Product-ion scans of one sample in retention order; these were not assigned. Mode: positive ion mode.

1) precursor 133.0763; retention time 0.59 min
Ion m/z    I
92.0469    112
106.9616   31
118.0523   28
124.9710   73
133.0738   999

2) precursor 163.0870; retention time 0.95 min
Ion m/z    I
97.9559    54
106.9625   68
115.9675   99
124.9720   137
133.9767   451
142.9821   999
143.9840   140
145.0684   48

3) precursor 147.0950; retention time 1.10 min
Ion m/z    I
92.0473    21
119.0592   113
131.0583   49
132.0674   628
133.0691   45
147.0916   999

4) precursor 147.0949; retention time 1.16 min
Ion m/z    I
92.0476    19
119.0595   115
131.0587   48
132.0676   610
133.0694   45
147.0918   999

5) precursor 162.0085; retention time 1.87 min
Ion m/z    I
115.9708   38
119.0601   436
124.9756   39
133.9803   243
142.9839   452
145.0760   964
146.0828   999
147.0855   108

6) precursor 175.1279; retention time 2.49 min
Ion m/z    I
119.0594   66
131.0592   27
132.0685   841
133.0703   52
145.0748   33
175.1244   999

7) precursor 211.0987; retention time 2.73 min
Ion m/z    I
84.9568    108
102.9695   47
106.9615   93
115.9662   78
124.9745   80
125.9850   69
133.9794   357
142.9840   805
143.9902   163
151.9889   42
162.0035   38
163.9664   42
170.9615   33
172.9682   115
184.0870   50
184.9600   74
193.9649   37
194.0712   56
211.0966   999

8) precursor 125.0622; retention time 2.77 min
Ion m/z    I
84.9569    37
91.0400    99
104.0485   54
118.0520   999
119.0560   107
125.0609   450

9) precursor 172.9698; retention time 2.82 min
Ion m/z    I
84.9554    155
115.9692   143
119.0593   95
131.0578   161
132.0665   999
133.9778   270
142.9836   715
145.0762   102
148.0172   149
152.9565   123
163.9607   109

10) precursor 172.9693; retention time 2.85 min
Ion m/z    I
84.9572    216
119.0614   127
124.9739   230
130.0078   181
132.0687   999
133.9801   435
142.9849   523
148.0204   292
156.9617   120
170.9641   129
172.9682   262

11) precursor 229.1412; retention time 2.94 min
Ion m/z    I
163.9406   55
184.9636   75
193.9609   59
199.1233   70
200.9490   108
229.1418   999

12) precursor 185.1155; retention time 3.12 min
Ion m/z    I
97.9599    49
115.9688   80
116.9640   39
124.9746   200
125.9771   34
133.9795   580
134.9747   56
142.9846   999
143.9832   236
151.9925   46
154.9559   46
163.9610   45
172.9707   120
174.9808   39

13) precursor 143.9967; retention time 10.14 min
Ion m/z    I
84.9581    128
103.9551   113
121.9660   999
123.9642   82
131.9608   203
